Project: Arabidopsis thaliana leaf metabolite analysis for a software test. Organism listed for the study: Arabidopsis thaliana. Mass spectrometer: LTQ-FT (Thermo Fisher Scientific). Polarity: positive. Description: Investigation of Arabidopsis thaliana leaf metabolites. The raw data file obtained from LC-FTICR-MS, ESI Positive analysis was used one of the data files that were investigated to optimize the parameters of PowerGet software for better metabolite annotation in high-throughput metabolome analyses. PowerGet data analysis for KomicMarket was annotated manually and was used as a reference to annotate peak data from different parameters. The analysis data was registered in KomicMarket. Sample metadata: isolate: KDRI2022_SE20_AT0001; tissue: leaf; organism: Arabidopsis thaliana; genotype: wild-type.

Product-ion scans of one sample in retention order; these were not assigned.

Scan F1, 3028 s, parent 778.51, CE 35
719.28:100% 666.39:96% 659.64:50% 760.33:47% 746.40:28% 497.15:22% 524.37:21% 467.23:16% 537.41:14% 521.97:14% 595.30:12% 398.54:11% 567.49:10% 717.63:8% 684.48:7%

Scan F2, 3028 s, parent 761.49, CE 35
581.25:100% 599.42:100% 293.26:54% 478.53:22% 349.31:21% 479.26:16% 743.65:14% 729.21:10% 477.38:10% 744.32:10% 404.19:8% 547.48:8% 275.21:7% 367.15:7% 559.38:7% 521.44:7% 663.34:6% 417.56:6% 685.79:6% 480.04:6% 273.33:6% 631.19:5% 471.39:5% 742.66:4% 407.10:4% 511.48:4% 674.57:4% 507.22:3%

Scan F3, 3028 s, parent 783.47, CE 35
491.21:100% 533.27:41% 492.18:3% 621.42:2% 315.24:2% 534.39:1%

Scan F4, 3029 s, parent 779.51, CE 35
659.25:100% 499.68:36% 522.20:32% 595.45:29% 761.89:22% 645.42:21% 663.23:15% 545.48:15% 751.49:12% 720.01:11% 469.18:10% 486.95:8% 498.43:7% 571.10:7% 451.34:6% 243.34:5%

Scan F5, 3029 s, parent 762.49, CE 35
600.44:100% 293.53:58% 294.23:42% 582.40:40% 479.33:35% 349.27:34% 502.67:33% 649.69:33% 581.42:30% 368.39:28% 350.16:27% 664.61:26% 484.47:26% 599.35:24% 633.39:19% 631.38:15% 519.28:15% 390.64:15% 438.36:14% 434.13:14% 617.96:14% 537.52:14% 564.50:14% 521.65:14% 496.39:13% 239.17:11% 650.79:11% 545.40:11%

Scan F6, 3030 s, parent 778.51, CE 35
719.42:100% 666.24:36% 732.31:32% 659.80:30% 523.72:24% 487.29:23% 547.90:22% 760.18:21% 446.17:21% 522.09:20% 499.14:18% 646.29:18% 524.35:16% 582.01:13% 756.56:12% 335.76:11% 594.71:10% 387.24:9% 686.63:5% 659.05:4%

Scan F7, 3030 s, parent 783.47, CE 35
491.23:100% 533.28:44% 492.35:2% 315.25:2% 621.40:2% 534.32:1%

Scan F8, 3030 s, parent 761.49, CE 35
581.52:100% 599.27:73% 293.31:32% 743.19:24% 349.38:19% 367.13:18% 479.17:14% 397.22:11% 537.14:9% 725.41:9% 506.74:9% 257.38:8% 274.83:8% 761.58:8% 434.44:8% 642.40:6% 389.48:5% 589.42:5% 395.33:5% 511.19:5% 729.68:5% 663.10:5% 301.27:5% 543.43:5% 545.94:4% 433.22:4% 410.99:4% 519.59:4%

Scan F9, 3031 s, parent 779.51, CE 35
632.83:100% 719.43:93% 595.60:60% 619.96:54% 551.04:52% 680.90:48% 587.47:48% 315.26:47% 583.28:45% 660.50:41% 659.52:39% 481.27:39% 626.48:37% 649.50:36% 722.83:35% 229.42:34% 497.62:33% 733.63:33% 482.73:30% 720.50:28% 742.99:28% 389.44:19% 609.35:16% 455.36:16% 241.19:11%

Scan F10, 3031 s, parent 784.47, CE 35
491.25:100% 492.24:70% 533.26:44% 534.32:39% 493.29:3% 622.35:3% 315.22:2% 316.26:2% 535.28:1% 621.25:1%

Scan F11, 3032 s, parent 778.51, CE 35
719.32:100% 524.71:31% 659.52:30% 504.17:28% 421.24:28% 745.99:21% 462.63:21% 517.07:18% 664.37:17% 595.43:15% 666.13:14% 236.53:13% 596.09:12% 680.49:12% 628.78:12% 742.31:10% 521.51:10% 637.93:10% 647.25:10% 241.38:10% 574.40:8% 498.30:7% 621.43:6% 496.02:6% 761.39:5% 356.63:5% 283.39:4%

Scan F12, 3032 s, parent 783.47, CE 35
491.23:100% 533.23:38% 315.19:3% 621.33:2% 492.30:2% 534.19:2%

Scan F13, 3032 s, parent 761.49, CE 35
581.30:100% 599.40:79% 293.10:32% 349.32:21% 743.37:20% 275.30:18% 573.53:12% 479.26:11% 725.34:10% 519.28:10% 367.35:9% 477.32:8% 511.39:8% 431.25:7% 351.38:7% 729.43:7% 663.22:6% 523.26:5% 687.32:5% 405.52:5% 475.40:5% 674.24:5% 378.98:4% 478.28:4% 525.49:4% 389.24:4% 587.60:4% 568.40:4%

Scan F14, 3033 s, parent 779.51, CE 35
577.23:100% 659.52:76% 760.52:65% 469.50:59% 647.48:51% 515.52:44% 498.54:39% 660.43:37% 487.43:34% 595.76:32% 681.32:31% 719.35:31% 720.35:29% 523.53:29% 510.82:28% 761.27:28% 294.48:28% 721.74:26% 495.04:26% 633.15:20% 617.63:18% 733.26:17% 501.54:17% 373.22:16% 313.25:14% 629.50:14% 596.42:13% 565.46:12%

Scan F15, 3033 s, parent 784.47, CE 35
491.23:100% 533.25:40% 492.28:30% 534.28:17% 621.36:2% 315.17:2% 622.31:1%

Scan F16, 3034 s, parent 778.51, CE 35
719.41:100% 659.48:94% 496.73:36% 616.29:35% 650.48:33% 628.45:29% 595.43:27% 506.88:25% 348.25:25% 436.34:24% 679.33:23% 297.30:17% 760.65:17% 636.94:16% 380.13:15% 603.70:15% 521.37:13% 563.07:11% 602.51:10% 331.24:10% 582.27:9% 686.44:8% 746.57:8% 750.30:8% 494.98:6% 548.12:6% 485.30:4%

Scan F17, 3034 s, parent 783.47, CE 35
491.21:100% 533.34:44% 315.18:3% 492.27:3% 621.34:2% 534.27:1%

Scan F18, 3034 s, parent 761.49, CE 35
581.27:100% 599.40:49% 743.45:43% 663.39:35% 349.26:30% 598.75:17% 713.43:17% 548.57:16% 729.48:15% 478.31:13% 507.54:12% 366.94:10% 381.05:10% 547.35:10% 742.79:9% 449.47:9% 275.37:9% 591.44:8% 699.92:8% 293.09:8% 692.92:8% 531.51:7% 474.57:7% 675.53:7% 519.23:6% 442.38:6% 435.20:6% 542.56:6%

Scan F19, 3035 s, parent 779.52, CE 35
720.48:100% 719.69:72% 761.54:38% 525.53:29% 469.17:28% 497.36:21% 659.27:19% 309.19:18% 645.47:16% 663.57:13% 455.17:13% 694.54:13% 685.49:12% 515.31:12% 709.95:12% 667.73:12% 559.41:12% 347.37:11% 523.38:11% 757.80:11% 567.09:11% 430.22:10% 572.52:9% 649.40:9% 380.72:8% 659.91:7% 353.60:7% 615.74:7%

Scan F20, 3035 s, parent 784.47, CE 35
491.24:100% 492.18:55% 533.28:38% 534.33:27% 315.18:2% 622.41:2% 621.37:2% 316.21:1% 603.73:1%

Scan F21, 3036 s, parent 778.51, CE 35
719.30:100% 595.58:27% 659.53:20% 666.48:19% 687.82:9% 761.74:8% 523.52:8% 485.15:8% 760.14:8% 722.55:7% 761.04:6% 331.29:6% 639.23:5% 569.37:5% 630.29:5% 710.13:5% 522.56:5% 479.35:5% 566.95:4% 514.23:4% 521.43:4% 477.71:4% 648.17:4% 416.59:3% 313.96:3% 688.43:3% 500.36:3% 665.36:3%

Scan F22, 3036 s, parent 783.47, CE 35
491.20:100% 533.25:41% 492.20:3% 621.43:3% 315.18:2% 534.37:2%

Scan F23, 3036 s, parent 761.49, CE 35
599.30:100% 581.26:83% 349.23:73% 478.40:43% 663.36:36% 547.66:34% 743.24:32% 477.56:31% 391.19:28% 293.16:27% 729.42:24% 533.28:19% 577.35:18% 405.25:18% 617.49:17% 531.27:17% 751.97:16% 449.18:15% 673.53:15% 733.16:13% 307.15:13% 446.41:13% 505.56:11% 649.65:11% 507.30:11% 325.17:11% 249.04:11% 490.97:11%

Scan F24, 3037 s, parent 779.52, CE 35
720.48:100% 719.71:50% 761.44:33% 469.30:25% 681.41:23% 523.31:20% 497.17:20% 596.59:19% 663.39:17% 515.41:16% 649.62:14% 333.06:12% 543.52:12% 550.81:11% 581.41:11% 659.42:10% 607.25:9% 666.19:9% 459.07:9% 743.60:8% 281.27:8% 638.42:7% 448.88:7% 637.44:7% 691.35:7% 331.21:6% 739.14:6% 705.36:6%

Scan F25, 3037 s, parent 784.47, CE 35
491.23:100% 533.22:40% 492.23:38% 534.17:18% 315.19:3% 622.54:2% 621.50:1%

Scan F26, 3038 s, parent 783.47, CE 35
491.28:100% 533.22:44% 315.19:3% 492.33:2% 621.33:2% 534.19:1% 371.26:1%

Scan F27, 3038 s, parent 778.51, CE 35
719.25:100% 595.48:39% 760.03:33% 666.45:18% 522.58:17% 637.48:15% 742.98:12% 659.19:10% 760.85:10% 693.24:9% 482.42:8% 523.48:8% 447.35:7% 479.06:7% 311.07:6% 510.75:6% 680.55:6% 275.18:6% 452.44:6% 664.47:6% 548.43:6% 606.45:5% 749.60:5% 540.53:5% 521.55:4% 534.72:4% 592.07:4% 443.97:4%

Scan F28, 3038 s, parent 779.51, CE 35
720.39:100% 719.30:39% 659.56:32% 497.50:20% 761.33:16% 681.45:14% 469.46:14% 690.82:14% 660.60:13% 551.35:13% 678.28:13% 573.45:12% 565.29:12% 467.38:11% 525.09:10% 617.53:10% 579.08:10% 596.50:9% 740.33:8% 639.20:7% 452.19:7% 459.12:7% 562.52:7% 585.42:6% 443.83:5% 487.38:5% 621.02:5% 743.31:5%

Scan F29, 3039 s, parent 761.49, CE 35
581.46:100% 743.44:76% 599.24:70% 589.22:47% 662.70:45% 519.18:34% 536.72:32% 483.28:32% 477.34:26% 701.18:25% 663.62:25% 547.54:21% 565.35:20% 675.50:19% 403.37:18% 275.08:18% 648.86:17% 548.36:17% 309.23:17% 379.00:17% 533.40:16% 349.01:16% 660.25:16% 729.18:15% 617.48:15% 733.51:14% 631.45:14% 417.34:14%

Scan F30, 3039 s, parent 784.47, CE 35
491.27:100% 533.25:40% 492.27:24% 534.23:13% 315.17:2% 621.31:2% 505.24:1%

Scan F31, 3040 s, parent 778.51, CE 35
719.26:100% 595.39:24% 760.38:19% 659.37:12% 648.23:8% 666.62:7% 732.61:6% 521.54:6% 500.44:5% 691.34:5% 742.50:5% 385.32:4% 428.37:4% 684.37:4% 467.40:4% 616.23:4% 419.37:4% 349.30:3% 469.03:3% 593.26:3% 373.08:3% 355.39:3% 680.42:3% 624.59:3% 704.02:3% 622.33:3% 445.94:2% 733.64:2%

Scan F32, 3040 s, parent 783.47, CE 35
491.21:100% 533.25:44% 492.19:4% 505.23:2% 315.24:2% 621.36:2% 534.33:1% 519.24:1% 603.20:1%

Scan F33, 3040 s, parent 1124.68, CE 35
1066.61:100% 1065.61:51% 1106.66:22% 1105.82:14% 995.60:7% 1038.58:5% 1096.61:3% 994.61:3% 1067.55:2% 863.54:2% 898.46:2% 1062.68:2% 864.53:2% 1095.61:1% 899.58:1% 1037.59:1% 949.61:1%

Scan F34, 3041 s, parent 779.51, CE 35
720.33:100% 469.27:21% 667.47:20% 596.45:19% 681.48:18% 761.46:15% 659.46:14% 764.35:14% 735.42:12% 719.30:12% 680.67:12% 747.36:11% 665.27:10% 651.38:9% 459.33:8% 458.70:8% 541.58:6% 531.73:6% 523.33:6% 728.44:6% 631.54:5% 743.08:5% 457.77:5% 586.18:5% 497.08:5% 357.30:5% 711.69:5% 729.54:5%

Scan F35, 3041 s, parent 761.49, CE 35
743.32:100% 581.14:90% 663.27:86% 599.34:45% 729.49:34% 477.46:33% 348.97:31% 483.38:29% 519.30:29% 548.23:28% 394.17:26% 645.43:24% 533.31:24% 589.20:24% 293.22:22% 464.32:20% 619.31:20% 475.34:20% 478.40:19% 565.29:18% 601.42:17% 557.44:17% 449.24:17% 545.49:17% 531.22:17% 713.49:17% 403.20:15% 353.19:15%

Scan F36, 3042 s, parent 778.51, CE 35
719.30:100% 595.40:41% 760.43:17% 759.65:16% 742.76:14% 690.30:10% 504.08:10% 390.20:10% 659.65:10% 591.12:9% 732.18:9% 563.19:8% 298.35:7% 551.24:7% 666.34:7% 616.32:7% 455.28:6% 648.46:6% 763.46:6% 504.99:6% 685.22:5% 693.56:5% 311.47:5% 309.24:5% 440.41:5% 680.32:5% 729.47:5% 463.31:5%

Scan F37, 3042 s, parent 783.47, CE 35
491.21:100% 533.27:44% 492.33:3% 505.33:3% 621.35:2% 315.20:2% 534.27:2% 519.35:2% 603.33:1%

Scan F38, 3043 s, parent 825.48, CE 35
533.26:100% 477.22:11% 534.25:10% 505.28:6% 489.26:3% 639.29:2% 478.18:2% 765.35:1% 593.30:1%

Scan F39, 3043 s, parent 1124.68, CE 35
1066.59:100% 1065.62:50% 1106.62:26% 1105.62:11% 995.63:6% 1038.60:5% 1096.67:4% 994.58:4% 1037.73:2% 864.50:2% 1095.55:2% 899.59:1% 1067.43:1% 898.49:1% 949.64:1% 881.29:1% 863.44:1% 1062.65:1%

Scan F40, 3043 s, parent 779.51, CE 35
720.21:100% 719.27:43% 681.17:30% 761.10:30% 633.03:23% 469.36:19% 496.33:18% 596.36:17% 711.36:17% 771.39:15% 523.19:15% 582.50:15% 546.30:13% 427.14:13% 595.49:13% 551.06:13% 667.46:12% 607.24:11% 574.48:11% 555.31:9% 281.24:9% 732.70:8% 747.33:8% 282.01:7% 500.79:7% 504.29:7% 736.48:7% 663.35:7%

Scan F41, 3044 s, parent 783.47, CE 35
491.23:100% 533.22:43% 505.34:6% 519.37:4% 621.24:3% 315.28:2% 492.28:2% 534.22:2%

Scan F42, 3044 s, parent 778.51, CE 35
719.34:100% 595.36:31% 742.66:9% 759.86:9% 760.65:9% 666.49:8% 452.23:8% 281.04:8% 524.35:8% 599.06:6% 659.37:5% 522.24:5% 663.62:5% 459.20:5% 740.38:5% 545.38:5% 372.24:4% 467.18:4% 483.21:4% 387.55:4% 732.11:3% 721.87:3% 339.97:3% 700.91:3% 497.26:3% 648.17:3% 601.45:3% 221.26:3%

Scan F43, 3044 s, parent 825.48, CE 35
533.22:100% 477.25:10% 534.20:9% 505.24:5% 639.25:2% 489.30:2% 593.31:2% 478.38:1%

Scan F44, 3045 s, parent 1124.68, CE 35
1066.58:100% 1065.59:44% 1106.62:24% 1105.74:11% 995.67:5% 1096.75:4% 994.74:4% 1038.57:3% 1037.60:2% 1067.58:2% 863.37:2% 1062.69:2% 864.61:2% 1095.71:1% 899.47:1% 949.59:1%

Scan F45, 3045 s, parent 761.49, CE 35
743.30:100% 581.33:73% 599.31:53% 589.53:47% 645.61:39% 478.28:37% 349.26:33% 663.54:31% 547.49:27% 477.30:26% 715.49:25% 503.31:24% 565.41:23% 505.43:23% 675.33:22% 449.31:21% 490.62:20% 729.52:19% 713.49:18% 662.65:18% 519.27:17% 659.49:15% 531.36:15% 389.60:15% 533.27:14% 489.51:14% 293.31:14% 548.26:13%

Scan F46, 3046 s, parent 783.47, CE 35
491.19:100% 533.28:43% 505.20:8% 519.33:6% 621.32:3% 315.18:3% 492.32:2% 534.40:2% 603.37:1%

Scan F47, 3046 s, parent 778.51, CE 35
719.21:100% 760.39:28% 595.45:19% 665.55:11% 650.24:10% 666.62:9% 734.06:8% 446.54:7% 720.34:6% 478.31:6% 454.02:6% 495.18:6% 428.87:5% 325.14:5% 662.54:5% 637.53:5% 768.54:5% 601.27:5% 523.41:5% 615.95:5% 742.91:5% 567.58:4% 521.27:4% 465.46:4% 504.69:4% 449.00:4% 616.65:4% 599.20:4%

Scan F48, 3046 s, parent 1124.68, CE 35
1066.66:100% 1106.64:26% 1065.82:19% 995.52:7% 1096.63:4% 1038.70:4% 1105.98:4% 864.47:3% 994.40:2% 899.56:2% 1062.76:1% 949.60:1% 1067.49:1%

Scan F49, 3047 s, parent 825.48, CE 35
533.27:100% 477.21:11% 534.23:9% 505.31:6% 639.26:3% 489.25:2% 593.38:1% 478.33:1% 463.19:1%

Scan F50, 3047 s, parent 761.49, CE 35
581.34:100% 599.49:89% 743.47:81% 663.54:58% 729.75:45% 533.43:33% 649.52:30% 589.33:29% 479.13:27% 546.97:25% 717.49:20% 547.57:18% 645.38:18% 478.24:18% 449.12:18% 730.96:17% 394.29:17% 477.23:17% 587.36:15% 464.43:15% 685.66:15% 319.05:15% 432.23:15% 275.42:14% 517.28:14% 349.42:14% 702.78:14% 548.24:13%

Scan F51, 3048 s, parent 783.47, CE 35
491.20:100% 533.23:48% 505.24:16% 519.30:9% 621.38:3% 492.26:2% 315.24:2% 534.20:2%
